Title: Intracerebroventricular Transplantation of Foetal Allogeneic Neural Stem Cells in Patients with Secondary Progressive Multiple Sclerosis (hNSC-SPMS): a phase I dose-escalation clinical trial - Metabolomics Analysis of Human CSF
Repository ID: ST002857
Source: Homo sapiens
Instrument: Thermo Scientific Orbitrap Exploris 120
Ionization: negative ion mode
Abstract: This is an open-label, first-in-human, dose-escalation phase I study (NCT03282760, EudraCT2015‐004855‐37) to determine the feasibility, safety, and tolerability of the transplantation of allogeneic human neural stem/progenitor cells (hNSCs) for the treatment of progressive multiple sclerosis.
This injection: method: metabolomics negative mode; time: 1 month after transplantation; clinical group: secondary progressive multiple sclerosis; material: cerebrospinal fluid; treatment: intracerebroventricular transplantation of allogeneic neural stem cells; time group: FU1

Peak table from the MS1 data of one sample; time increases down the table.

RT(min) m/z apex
3.11 241.0726 6.7e4
3.12 374.0440 4.0e5
3.12 491.3589 2.2e5
3.12 819.5953 1.7e5
3.12 300.0257 1.4e5
3.12 248.5817 1.3e5
3.12 481.0616 8.2e4
3.12 551.1298 6.0e5
3.12 521.1007 2.6e5
3.12 465.0730 1.2e5
3.12 467.3146 1.1e5
3.12 103.0037 1.1e5
3.12 225.0077 6.5e4
3.13 614.1254 5.9e5
3.13 500.0895 3.0e5
3.13 389.0402 2.3e5
3.13 519.1036 1.7e5
3.13 180.0336 1.3e5
3.13 599.5255 9.5e4
3.13 873.1422 1.1e5
3.13 799.0690 9.2e4
3.13 153.8686 7.6e4
3.14 93.0206 1.1e5
3.14 871.1428 8.4e4
3.14 506.0521 6.5e4
3.14 595.1018 8.5e5
3.14 631.0783 8.4e5
3.14 118.9327 6.1e5
3.14 275.0544 3.8e5
3.14 99.9257 3.2e5
3.14 495.3179 2.5e5
3.14 136.8632 2.4e5
3.14 161.9136 2.0e5
3.14 301.2384 2.0e5
3.14 658.0973 1.6e5
3.14 291.2096 1.4e5
3.14 279.1636 8.8e4
3.14 485.2711 8.6e4
3.14 169.8338 7.5e4
3.14 349.0551 7.4e4
3.14 173.0456 6.8e4
3.14 130.9573 6.4e4
3.14 499.0895 1.0e6
3.14 511.4732 7.1e5
3.14 417.3406 7.0e5
3.14 729.6254 5.0e5
3.14 337.2361 4.4e5
3.14 536.3809 1.9e5
3.14 717.3562 1.9e5
3.14 533.4552 1.8e5
3.14 160.9374 1.6e5
3.14 721.1278 1.4e5
3.14 313.1915 1.0e5
3.14 645.1302 9.1e4
3.14 395.1506 8.0e4
3.14 613.5595 7.1e4
3.14 155.8657 7.0e4
3.15 341.1740 5.4e5
3.15 311.2956 5.0e5
3.15 248.0800 3.9e5
3.15 575.1051 3.2e5
3.15 791.3750 2.4e5
3.15 561.4375 2.1e5
3.15 512.3619 2.1e5
3.15 314.0823 1.6e5
3.15 323.2204 1.5e5
3.15 882.0832 1.4e5
3.15 298.1564 1.1e5
3.15 881.0828 1.1e5
3.15 917.0599 8.9e4
3.15 872.1654 7.5e4
3.15 371.1380 6.4e4
3.15 927.3401 2.7e5
3.16 734.0957 9.1e5
3.16 731.1209 8.3e5
3.16 789.0355 5.2e5
3.16 717.1054 3.1e5
3.16 157.1234 2.6e5
3.16 955.1211 8.0e4
3.16 119.9329 7.9e4
3.16 149.0608 7.5e4
3.16 113.9890 6.4e4
3.17 91.0221 6.9e5
3.17 242.1761 5.2e5
3.17 159.9424 1.4e5
3.17 115.0401 8.3e4
3.17 535.4027 7.1e4
3.17 377.3000 7.5e4
3.17 197.0222 6.8e4
3.18 595.1560 8.7e5
3.18 445.0848 7.9e5
3.18 581.1403 3.4e5
3.18 576.1060 9.8e4
3.18 598.1306 3.0e5
3.19 893.1561 8.7e5
3.19 929.1327 7.3e5
3.19 365.2185 6.9e5
3.19 595.1017 3.6e5
3.19 611.5442 2.9e5
3.19 956.1511 1.7e5
3.19 201.9575 1.4e5
3.19 655.0684 1.0e5
3.19 241.0389 9.3e4
3.19 392.3171 6.7e4
3.19 363.2518 6.7e4
3.19 745.1183 3.8e5
3.19 781.0945 2.3e5
3.19 377.2365 1.5e5
3.19 808.1145 1.0e5
3.19 755.6407 7.6e4
3.19 785.0906 7.5e4
3.20 501.0861 1.6e5
3.20 129.0557 1.0e5
3.20 126.9359 8.9e4
3.20 68.9958 3.8e5
3.20 337.3113 8.6e4
3.21 631.0784 1.1e6
3.21 655.1228 5.9e5
3.21 641.1073 1.7e5
3.21 300.0259 8.1e4
3.21 301.0233 6.8e4
3.21 92.9280 6.7e4
3.21 291.2000 6.4e4
3.21 857.0930 3.8e5
3.21 155.0018 3.7e5
3.21 871.1445 1.4e5
3.21 846.6190 7.1e4
3.21 965.1954 6.5e4
3.21 339.3269 6.4e4
3.23 135.8948 4.8e5
3.23 685.1154 2.4e5
3.23 137.8919 1.7e5
3.23 569.3287 9.6e4
3.23 830.5916 9.3e4
3.23 284.2677 7.5e4
3.23 511.3585 7.0e5
3.23 510.3650 5.6e5
3.23 99.9257 2.9e5
3.23 686.1159 1.9e5
3.23 588.3418 1.6e5
3.23 365.1640 1.4e5
3.23 594.3755 1.2e5
3.23 340.2033 1.2e5
3.23 653.4593 8.8e4
3.23 677.4493 6.8e4
3.23 613.5414 3.5e5
3.23 639.5572 3.3e5
3.23 533.3519 2.2e5
3.23 160.9375 2.2e5
3.23 677.5494 1.7e5
3.23 617.4820 9.1e4
3.23 611.3836 8.4e4
3.23 418.3438 7.4e4
3.23 172.9580 7.4e4
3.24 477.2891 9.7e4
3.24 729.0689 1.3e6
3.24 377.0038 8.1e5
3.24 657.1385 7.2e5
3.24 587.3393 4.3e5
3.24 567.0882 3.0e5
3.24 589.3365 1.9e5
3.24 539.0934 1.8e5
3.24 794.5471 1.4e5
3.24 641.5730 1.4e5
3.24 304.9643 1.4e5
3.24 701.1648 1.0e5
3.24 702.1658 8.3e4
3.24 727.0740 7.9e4
3.24 614.3589 6.7e4
3.24 792.5318 6.5e4
3.25 400.3069 1.0e6
3.25 789.0355 5.7e5
3.25 717.1051 4.0e5
3.25 509.0643 3.9e5
3.25 429.2133 3.1e5
3.25 731.1205 2.5e5
3.25 670.1207 2.2e5
3.25 441.2631 1.6e5
3.25 820.5625 1.4e5
3.25 66.0097 1.3e5
3.25 725.1254 1.2e5
3.25 701.5941 1.1e5
3.25 599.0598 7.3e4
3.25 597.0813 6.6e4
3.25 132.9002 2.5e5
3.25 705.0972 1.4e5
3.25 136.8931 8.9e4
3.26 146.0346 8.8e4
3.26 366.2498 9.7e4
3.27 132.8679 7.1e5
3.27 351.2028 1.4e5
3.27 681.2212 9.3e4
3.27 174.8872 6.6e4
3.27 214.8593 9.2e4
3.27 136.8631 2.3e5
3.27 821.1164 2.0e5
3.27 884.1119 6.4e4
3.28 857.0932 8.7e5
3.28 126.9050 5.7e5
3.28 92.0216 2.6e5
3.28 822.1167 2.1e5
3.28 656.1420 1.4e5
3.28 190.8847 7.8e4
3.28 135.0425 9.3e4
3.29 745.1914 9.5e4
3.29 640.1285 3.1e5
3.29 160.9375 2.3e5
3.29 117.9324 1.9e5
3.29 419.1515 1.7e5
3.30 387.0973 1.3e6
3.30 633.0751 1.1e6
3.30 275.0544 7.0e5
3.30 934.1277 6.9e5
3.30 669.1753 5.9e5
3.30 641.1072 4.9e5
3.30 93.0013 4.9e5
3.30 639.1281 4.6e5
3.30 299.0987 4.4e5
3.30 447.0643 3.7e5
3.30 642.1075 3.5e5
3.30 301.0409 3.0e5
3.30 359.0841 3.0e5
3.30 726.1421 2.9e5
3.30 277.0514 2.7e5
3.30 285.0832 2.3e5
3.30 365.1639 2.2e5
3.30 317.0547 2.2e5
3.30 641.1253 2.1e5
3.30 167.8366 1.8e5
3.30 652.1594 1.7e5
3.30 820.5630 1.6e5
3.30 321.0626 1.1e5
3.30 158.9118 8.2e4
3.30 803.1060 1.1e6
3.30 132.8679 8.8e5
3.30 141.0169 6.7e5
3.30 217.8539 2.4e5
3.30 116.9724 1.3e5
3.30 160.9115 8.9e4
3.31 956.1509 6.4e5
3.31 150.0091 5.2e5
3.31 597.0814 1.9e5
3.31 876.1455 1.7e5
3.31 433.1021 1.5e5
3.31 725.1418 1.1e6
3.31 579.0704 3.4e5
3.31 316.0572 2.8e5
3.31 875.1431 1.5e5
3.31 125.9000 1.5e5
3.31 179.0349 1.1e5
3.32 669.1206 8.1e5
3.32 795.1473 7.3e5
3.32 801.1077 5.8e5
3.32 670.1211 5.6e5
3.32 599.1507 1.2e5
3.32 685.1161 3.0e5
3.32 433.0663 2.0e5
3.32 135.9710 1.7e5
3.32 613.1302 1.0e5
3.32 581.1403 1.3e6
3.32 491.0905 3.6e5
3.32 735.1443 2.3e5
3.32 523.0623 1.5e5
3.32 578.1408 1.5e5
3.32 527.0880 1.4e5
3.32 261.9846 9.2e4
3.32 524.0625 9.1e4
3.33 449.0778 9.9e5
3.33 126.9647 6.9e5
3.33 301.0057 4.5e5
3.33 519.1035 4.4e5
3.33 463.0956 3.0e5
3.33 656.1415 2.4e5
3.33 667.1409 2.4e5
3.33 201.9574 1.3e5
3.33 302.0052 1.2e5
3.33 248.5817 1.0e5
3.33 375.2935 1.2e6
3.33 365.2648 9.6e5
3.33 632.0788 6.1e5
3.33 221.1214 3.4e5
3.33 596.1027 3.0e5
3.33 659.0979 1.9e5
3.33 214.8594 7.9e4
3.34 658.0975 2.5e5
3.34 825.1466 2.8e5
3.34 597.0992 2.4e5
3.34 880.0858 1.2e5
3.34 167.8367 1.1e5
3.35 511.3585 5.2e5
3.35 510.3651 4.8e5
3.35 269.2486 3.0e5
3.35 824.1446 2.6e5
3.35 136.8631 2.0e5
3.35 523.1341 8.2e4
3.35 677.5498 2.2e5
3.35 627.5569 2.0e5
3.35 589.3360 1.6e5
3.35 293.1792 8.5e4
3.35 241.2172 7.2e4
3.35 966.1951 6.9e4
3.36 874.6514 1.3e5
3.36 456.2352 9.2e4
3.36 163.0401 9.0e4
3.36 785.6696 8.6e4
3.36 898.1532 7.2e4
3.36 281.2487 1.5e5
3.36 149.0608 9.4e4
3.36 752.5598 6.9e4
3.36 283.2642 1.2e6
3.36 683.5829 1.7e5
3.36 420.2959 1.3e5
3.36 617.4822 1.3e5
3.36 535.4125 7.9e4
3.37 455.2316 3.0e5
3.37 831.6930 1.4e5
3.37 873.6497 1.2e5
3.37 677.4486 7.5e4
3.37 641.5729 2.2e5
3.37 830.5911 7.9e4
3.38 613.5414 4.5e5
3.38 473.3852 3.6e5
3.38 533.3517 3.3e5
3.38 467.2868 2.2e5
3.38 445.2394 1.6e5
3.38 700.5286 1.1e5
3.38 611.5254 9.9e4
3.38 639.5569 9.7e4
3.38 655.4215 8.8e4
3.38 902.5216 8.6e4
3.38 965.1952 7.3e4
3.38 227.2017 6.6e4
3.38 821.1166 7.6e5
3.38 822.1663 5.2e5
3.38 587.3393 4.1e5
3.38 443.2421 3.2e5
3.38 477.2890 2.2e5
3.38 225.0620 2.1e5
3.38 593.3731 2.0e5
3.38 365.1641 1.9e5
3.38 701.5943 1.8e5
3.38 429.2132 1.7e5
3.38 299.0265 1.7e5
3.38 136.8631 1.7e5
3.38 678.5525 1.5e5
3.38 877.1059 1.4e5
3.38 878.1056 1.4e5
3.38 679.5469 1.3e5
3.38 731.0665 1.3e5
3.38 884.1126 1.3e5
3.38 326.1878 1.2e5
3.38 569.3284 1.2e5
3.38 441.2633 1.2e5
3.38 583.1011 1.2e5
3.38 241.0389 1.1e5
3.38 253.2174 1.1e5
3.38 653.4591 1.1e5
3.38 168.9894 9.0e4
3.38 611.3835 9.0e4
3.38 309.1742 8.7e4
3.38 567.0884 8.1e4
3.38 366.2211 7.5e4
3.38 804.5756 7.0e4
3.38 846.6182 6.8e4
3.39 136.8917 1.3e6
3.39 857.0927 6.3e5
3.39 858.0933 5.5e5
3.39 859.0908 5.3e5
3.39 581.1040 5.1e5
3.39 135.8948 5.0e5
3.39 99.9257 3.6e5
3.39 314.0825 3.0e5
3.39 371.0658 2.8e5
3.39 132.9002 1.9e5
3.39 137.8919 1.7e5
3.39 794.5470 1.5e5
3.39 536.3810 1.5e5
3.39 633.0759 1.1e5
3.39 169.8339 1.0e5
3.39 340.2032 8.6e4
3.39 449.2947 6.5e4
3.39 103.0401 6.4e4
3.39 595.1557 1.7e5
3.39 180.0336 1.3e5
3.39 524.1118 1.2e5
3.39 820.5626 1.2e5
3.39 501.0871 1.1e5
3.39 596.1025 9.3e4
3.39 737.1427 7.7e4
3.39 240.0811 7.7e4
3.40 201.9575 1.0e5
3.41 735.1440 1.0e5
3.41 126.9647 6.9e5
3.42 653.0881 1.1e5
3.42 613.1301 7.5e4
3.42 584.1018 6.5e4
3.42 729.1780 8.8e5
3.42 952.1254 5.7e5
3.42 269.2486 4.0e5
3.42 582.1046 2.1e5
